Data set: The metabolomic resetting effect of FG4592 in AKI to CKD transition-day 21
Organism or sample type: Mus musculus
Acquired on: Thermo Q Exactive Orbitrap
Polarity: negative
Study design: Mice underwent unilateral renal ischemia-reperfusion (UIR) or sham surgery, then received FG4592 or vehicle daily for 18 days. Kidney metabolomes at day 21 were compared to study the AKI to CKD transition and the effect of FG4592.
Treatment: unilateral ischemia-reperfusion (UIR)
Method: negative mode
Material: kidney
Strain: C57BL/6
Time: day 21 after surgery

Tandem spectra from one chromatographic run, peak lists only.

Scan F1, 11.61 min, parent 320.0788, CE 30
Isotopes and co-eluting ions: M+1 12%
61.987|7%; 96.959|53%; 235.101|100%; 236.103|6%

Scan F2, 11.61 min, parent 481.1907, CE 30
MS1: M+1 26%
54.960|2%; 61.986|5%; 63.904|2%; 196.037|13%; 227.108|4%; 235.102|5%; 255.233|30%; 256.236|6%; 283.264|100%; 283.293|5%; 284.268|28%; 301.146|3%; 393.674|3%

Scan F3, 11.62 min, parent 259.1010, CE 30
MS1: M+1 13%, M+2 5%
96.959|100%; 259.101|16%

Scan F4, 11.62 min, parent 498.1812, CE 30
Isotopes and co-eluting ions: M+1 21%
61.987|100%

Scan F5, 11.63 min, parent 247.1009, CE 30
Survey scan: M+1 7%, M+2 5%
96.959|100%; 247.101|22%

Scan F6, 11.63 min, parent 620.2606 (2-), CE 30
95.012|2%; 96.959|4%; 101.022|2%; 113.023|14%; 131.275|2%; 131.285|5%; 131.397|3%; 471.214|5%; 480.219|4%; 480.723|2%; 581.244|26%; 581.745|17%; 582.249|5%; 781.385|6%; 782.390|3%; 931.348|2%; 943.443|6%; 944.443|3%; 961.445|9%; 962.455|4%; 1005.442|2%; 1021.467|3%; 1137.518|6%; 1138.508|3%; 1163.483|3%; 1181.508|100%; 1182.512|65%; 1183.513|15%

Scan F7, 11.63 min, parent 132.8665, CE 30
71.012|5%; 72.991|3%; 75.007|3%; 90.008|4%; 107.035|5%; 115.002|7%; 115.919|100%; 116.920|6%; 132.867|48%

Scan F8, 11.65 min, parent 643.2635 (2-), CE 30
92.670|3%; 92.676|2%; 96.958|2%; 113.023|10%; 131.275|3%; 131.285|4%; 471.217|8%; 581.245|20%; 581.745|19%; 582.244|3%; 590.250|3%; 961.448|7%; 962.456|2%; 1137.512|3%; 1138.508|3%; 1181.508|100%; 1182.511|59%; 1183.512|15%; 1241.528|31%; 1242.529|22%; 1243.521|7%

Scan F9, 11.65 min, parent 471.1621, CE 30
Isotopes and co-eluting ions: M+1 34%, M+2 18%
61.987|100%; 172.142|15%; 330.816|15%; 432.296|18%

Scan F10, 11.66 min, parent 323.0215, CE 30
93.994|41%; 145.914|45%; 154.946|83%; 225.943|44%; 305.215|100%

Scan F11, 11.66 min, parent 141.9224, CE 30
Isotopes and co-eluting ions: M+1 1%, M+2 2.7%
99.924|100%; 100.924|8%; 109.933|8%; 141.923|12%

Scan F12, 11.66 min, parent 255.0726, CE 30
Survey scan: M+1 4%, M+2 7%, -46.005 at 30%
74.023|76%; 80.028|19%; 94.978|18%; 137.118|17%; 196.135|17%; 219.845|100%; 237.870|21%; 252.763|18%

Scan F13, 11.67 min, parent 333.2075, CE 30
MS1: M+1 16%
52.940|2%; 60.899|2%; 113.096|3%; 125.153|3%; 154.946|100%; 155.946|6%; 172.957|17%; 175.112|4%; 189.128|32%; 206.054|3%; 269.033|4%; 271.208|40%; 272.211|3%; 279.859|3%; 287.045|12%; 315.198|11%; 333.207|6%

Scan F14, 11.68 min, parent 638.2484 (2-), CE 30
137.943|3%; 137.955|4%; 1181.508|38%; 1182.503|20%; 1183.503|6%; 1241.529|100%; 1242.531|53%; 1243.535|18%

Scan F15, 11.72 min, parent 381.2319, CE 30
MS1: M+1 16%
61.986|2%; 68.893|1%; 69.922|1%; 94.979|4%; 352.247|1%; 381.232|100%

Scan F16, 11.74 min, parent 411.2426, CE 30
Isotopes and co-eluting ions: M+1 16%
61.986|3%; 94.979|6%; 143.117|1%; 283.779|1%; 314.709|1%; 325.319|1%; 411.243|100%

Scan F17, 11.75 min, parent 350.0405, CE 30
61.987|100%; 116.927|14%; 191.068|9%

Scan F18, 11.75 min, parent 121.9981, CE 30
61.987|9%; 65.997|11%; 66.033|8%; 67.028|3%; 94.028|100%; 94.979|3%; 95.012|23%; 95.023|4%; 95.032|4%; 121.998|9%

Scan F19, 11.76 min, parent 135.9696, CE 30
65.013|2%; 65.997|5%; 80.964|11%; 92.024|33%; 92.049|7%; 93.033|49%; 93.044|9%; 94.028|2%; 99.924|14%; 100.924|2%; 105.958|2%; 108.044|4%; 109.003|26%; 109.039|2%; 135.970|100%

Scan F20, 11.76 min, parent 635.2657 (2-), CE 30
92.669|3%; 92.675|3%; 113.023|9%; 136.278|3%; 145.049|8%; 283.265|8%; 1165.512|38%; 1166.511|22%; 1167.521|7%; 1225.533|100%; 1226.536|69%; 1227.535|17%

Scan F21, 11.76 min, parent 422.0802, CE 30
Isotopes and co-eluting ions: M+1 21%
61.987|100%

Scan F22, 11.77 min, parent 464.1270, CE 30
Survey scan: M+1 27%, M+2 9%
61.987|100%; 419.053|3%

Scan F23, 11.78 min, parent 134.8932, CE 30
92.024|7%; 99.924|2%; 107.035|1%; 134.893|100%

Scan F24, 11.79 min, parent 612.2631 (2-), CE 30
85.028|38%; 91.702|6%; 92.671|21%; 101.022|7%; 113.023|86%; 116.927|25%; 283.268|11%; 480.311|8%; 494.219|100%; 494.720|32%; 495.217|8%; 503.223|33%; 503.725|9%; 524.230|10%; 524.730|8%; 582.257|13%; 593.236|12%; 657.360|7%; 779.559|7%; 783.398|9%; 820.667|7%; 887.412|25%; 989.446|52%; 990.442|15%; 1007.445|14%; 1031.447|7%; 1049.466|62%; 1050.467|42%

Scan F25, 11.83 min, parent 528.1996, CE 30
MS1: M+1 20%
61.987|100%; 331.265|3%

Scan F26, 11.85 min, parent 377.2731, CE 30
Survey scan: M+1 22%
61.986|100%; 86.112|96%; 116.928|100%

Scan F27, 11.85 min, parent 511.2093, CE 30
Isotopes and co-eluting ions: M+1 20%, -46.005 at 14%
61.987|5%; 91.884|3%; 98.023|5%; 191.083|6%; 199.076|100%; 200.080|7%; 273.114|14%; 292.997|3%; 298.109|92%; 299.113|8%; 427.438|4%; 485.567|4%

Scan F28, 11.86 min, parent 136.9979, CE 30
65.997|8%; 93.033|100%; 93.044|15%; 94.028|10%; 99.924|17%; 109.003|53%

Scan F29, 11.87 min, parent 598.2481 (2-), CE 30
83.739|6%; 85.028|38%; 85.144|6%; 92.671|12%; 92.675|9%; 96.666|6%; 101.023|24%; 102.955|26%; 103.039|7%; 113.023|100%; 116.927|28%; 139.039|15%; 143.106|38%; 221.153|27%; 237.116|9%; 265.145|49%; 427.658|7%; 429.239|7%; 655.253|9%; 671.280|27%; 755.278|15%; 815.315|10%; 833.325|79%; 834.330|27%; 859.472|8%; 931.357|57%; 932.348|35%; 1009.391|29%

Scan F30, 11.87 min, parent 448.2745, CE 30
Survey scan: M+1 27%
61.987|1%; 74.095|1%; 123.926|1%; 269.034|9%; 270.035|6%; 271.033|2%; 381.231|2%; 448.275|100%

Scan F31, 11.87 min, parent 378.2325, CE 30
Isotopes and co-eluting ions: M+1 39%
201.950|1%; 378.233|100%

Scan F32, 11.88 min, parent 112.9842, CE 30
57.033|2%; 68.994|100%; 69.033|4%; 70.028|2%; 85.003|9%; 85.028|10%; 112.985|6%

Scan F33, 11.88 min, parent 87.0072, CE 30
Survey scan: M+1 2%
56.069|2%; 59.012|11%; 87.007|100%

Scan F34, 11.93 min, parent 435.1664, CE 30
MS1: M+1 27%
53.981|24%; 59.012|52%; 61.987|100%; 78.023|22%; 81.054|24%; 115.919|42%; 116.927|50%; 160.840|25%; 219.224|26%; 309.040|30%; 404.675|29%; 412.356|28%

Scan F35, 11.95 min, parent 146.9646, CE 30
57.033|2%; 57.974|6%; 59.012|7%; 61.987|100%; 75.007|3%; 118.028|3%; 120.065|6%; 129.018|3%

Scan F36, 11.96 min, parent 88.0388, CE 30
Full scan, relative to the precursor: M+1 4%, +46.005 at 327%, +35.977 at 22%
59.012|9%; 71.012|6%; 88.039|100%

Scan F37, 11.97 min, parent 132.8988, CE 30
71.012|3%; 72.991|2%; 90.008|4%; 99.924|2%; 107.035|5%; 115.002|6%; 115.919|75%; 116.920|6%; 132.899|100%

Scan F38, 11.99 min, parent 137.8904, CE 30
65.997|2%; 93.033|46%; 93.044|8%; 94.028|8%; 94.036|5%; 95.023|2%; 99.924|7%; 109.003|33%; 123.031|3%; 137.890|100%

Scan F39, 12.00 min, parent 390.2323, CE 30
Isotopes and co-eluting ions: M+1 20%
61.986|2%; 67.920|1%; 237.116|2%; 390.233|100%

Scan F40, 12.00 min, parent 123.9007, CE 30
66.033|14%; 66.036|2%; 68.996|3%; 78.033|2%; 80.049|5%; 82.028|5%; 94.028|100%; 95.012|11%; 96.044|22%; 122.024|6%; 123.901|76%

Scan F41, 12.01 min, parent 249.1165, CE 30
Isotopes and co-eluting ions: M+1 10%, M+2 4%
73.028|1%; 96.959|47%; 112.984|2%; 165.039|2%; 249.117|100%

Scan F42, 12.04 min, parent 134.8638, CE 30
92.024|100%; 99.924|33%; 107.035|13%; 134.865|84%

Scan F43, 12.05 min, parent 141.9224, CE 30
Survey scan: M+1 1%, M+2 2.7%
99.924|100%; 100.924|7%; 109.933|12%; 141.923|12%

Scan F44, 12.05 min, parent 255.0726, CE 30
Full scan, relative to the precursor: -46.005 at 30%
54.244|19%; 55.812|17%; 67.662|18%; 85.555|23%; 89.193|19%; 92.673|22%; 181.070|27%; 190.532|24%; 219.845|100%; 247.345|21%

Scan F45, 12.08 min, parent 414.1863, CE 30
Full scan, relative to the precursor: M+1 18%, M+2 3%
214.056|5%; 299.159|100%; 300.163|11%

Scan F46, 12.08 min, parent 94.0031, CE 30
65.013|98%; 65.997|42%; 66.033|34%; 67.028|37%; 68.012|62%; 76.969|100%; 94.003|81%

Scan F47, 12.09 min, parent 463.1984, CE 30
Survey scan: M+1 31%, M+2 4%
61.987|100%; 116.927|3%

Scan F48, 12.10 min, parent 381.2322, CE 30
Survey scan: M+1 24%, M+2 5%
79.956|1%; 94.979|5%; 363.221|1%; 381.232|100%

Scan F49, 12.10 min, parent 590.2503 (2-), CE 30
85.028|44%; 95.012|14%; 99.007|13%; 101.023|29%; 113.023|100%; 127.039|7%; 129.018|7%; 143.033|7%; 187.148|14%; 231.139|11%; 471.216|35%; 471.717|16%; 480.221|13%; 493.211|18%; 493.712|9%; 581.245|97%; 581.747|62%; 582.247|18%; 781.385|69%; 782.390|28%; 799.399|14%; 800.400|6%; 925.422|6%; 931.349|11%; 943.438|43%; 944.442|23%; 961.448|54%; 962.452|29%

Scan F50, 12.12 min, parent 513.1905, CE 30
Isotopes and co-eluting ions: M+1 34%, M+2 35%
61.987|37%; 71.957|22%; 77.060|28%; 93.033|25%; 99.924|55%; 196.941|100%; 273.186|23%; 275.297|28%; 299.112|58%; 328.875|25%; 388.923|29%; 412.776|27%

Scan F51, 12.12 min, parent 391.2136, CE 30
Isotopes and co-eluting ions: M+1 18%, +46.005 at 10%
51.942|90%; 94.979|100%; 174.075|88%; 174.091|96%
